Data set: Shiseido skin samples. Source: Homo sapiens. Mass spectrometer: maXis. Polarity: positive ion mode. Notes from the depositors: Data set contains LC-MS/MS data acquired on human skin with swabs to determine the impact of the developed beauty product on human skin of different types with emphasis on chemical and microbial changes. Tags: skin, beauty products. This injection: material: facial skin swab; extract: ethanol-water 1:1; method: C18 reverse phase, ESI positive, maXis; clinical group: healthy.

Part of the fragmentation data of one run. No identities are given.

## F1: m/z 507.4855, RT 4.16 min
Peak  M/Z  intensity
1  498.4890  100
2  133.0833  84
3  499.0003  74
4  111.0813  53
5  177.1097  53
6  353.2115  52
7  293.1428  49
8  131.0708  46
9  489.7356  43
10  199.1250  42
11  337.1718  36
12  191.0705  36
13  249.0536  35
14  210.1137  33
15  321.1186  32
16  505.2492  32
17  259.1657  31
18  309.1694  31
19  489.1616  31
20  449.0326  31
21  498.6567  31
22  152.9997  30
23  209.0799  29
24  248.9178  29
25  393.8158  28
26  295.1129  28
27  189.0427  28
28  178.1172  28

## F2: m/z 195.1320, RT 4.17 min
Peak  M/Z  intensity
1  176.9809  100
2  122.1038  74
3  179.0247  74
4  140.9590  53
5  135.0178  37
6  183.0612  32
7  188.9636  19

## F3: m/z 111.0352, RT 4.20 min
Peak  M/Z  intensity
1  99.0137  100
2  88.0228  76
3  108.9586  29
4  77.9990  28
5  74.9728  18
6  87.0034  17
7  105.0136  16
8  100.0444  9
9  100.0090  5
10  109.0553  3

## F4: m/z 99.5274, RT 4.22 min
Peak  M/Z  intensity
1  88.0236  100
2  97.0296  58
3  80.9910  36

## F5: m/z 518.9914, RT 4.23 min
Peak  M/Z  intensity
1  498.4949  100
2  507.4941  94
3  498.9765  69
4  502.3479  49
5  508.0072  47
6  516.3732  46
7  499.1280  41
8  428.8402  40
9  516.5118  39
10  451.9599  39
11  287.6832  38
12  150.9683  37
13  507.6581  37
14  379.0438  36
15  151.0368  35
16  227.1663  35
17  375.0857  33
18  415.0627  33
19  518.9981  32
20  247.0889  32
21  481.6672  32
22  191.0414  31
23  508.5798  31
24  227.9287  29
25  465.3133  29
26  319.9117  27
27  388.3900  27
28  395.4829  27

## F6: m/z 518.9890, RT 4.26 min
Peak  M/Z  intensity
1  507.4943  100
2  134.0886  46
3  490.9037  44
4  375.7778  40
5  260.8830  37
6  459.2273  36
7  498.4792  36
8  178.1197  35
9  271.8536  33
10  509.9991  32
11  206.1317  29
12  337.2246  28
13  317.2253  28
14  510.4984  28
15  418.1455  27
16  512.6535  26
17  453.9435  26
18  499.1565  25
19  279.0488  25
20  341.8401  25
21  256.9716  24
22  507.6532  24
23  395.9766  24
24  359.8203  23
25  371.8783  22
26  451.5062  22
27  509.4241  21
28  433.9505  21

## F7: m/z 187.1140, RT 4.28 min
Peak  M/Z  intensity
1  112.0472  100
2  170.9580  88
3  134.9380  85
4  161.9985  76

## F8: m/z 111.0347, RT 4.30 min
Peak  M/Z  intensity
1  99.5322  100
2  90.5218  57
3  88.0195  44
4  98.5100  35
5  74.9728  26
6  108.6316  13
7  108.5363  7
8  88.4972  4
9  98.5801  4

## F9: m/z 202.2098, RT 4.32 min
Peak  M/Z  intensity
1  167.0216  100
2  185.1511  83
3  114.1285  70
4  165.0045  64
5  159.9634  59
6  183.0132  59
7  186.0059  26
8  184.9853  25

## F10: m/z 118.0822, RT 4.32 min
Peak  M/Z  intensity
1  118.0839  100
2  98.9994  15

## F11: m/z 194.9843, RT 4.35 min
Peak  M/Z  intensity
1  176.9777  100
2  194.9861  31
3  136.9300  26
4  89.0590  22
5  153.0827  22
6  151.1442  19
7  135.0453  17
8  158.9698  13
9  182.1228  4
10  179.0064  4

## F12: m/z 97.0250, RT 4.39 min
Peak  M/Z  intensity
1  97.0069  100
2  97.0277  38
3  97.0540  21
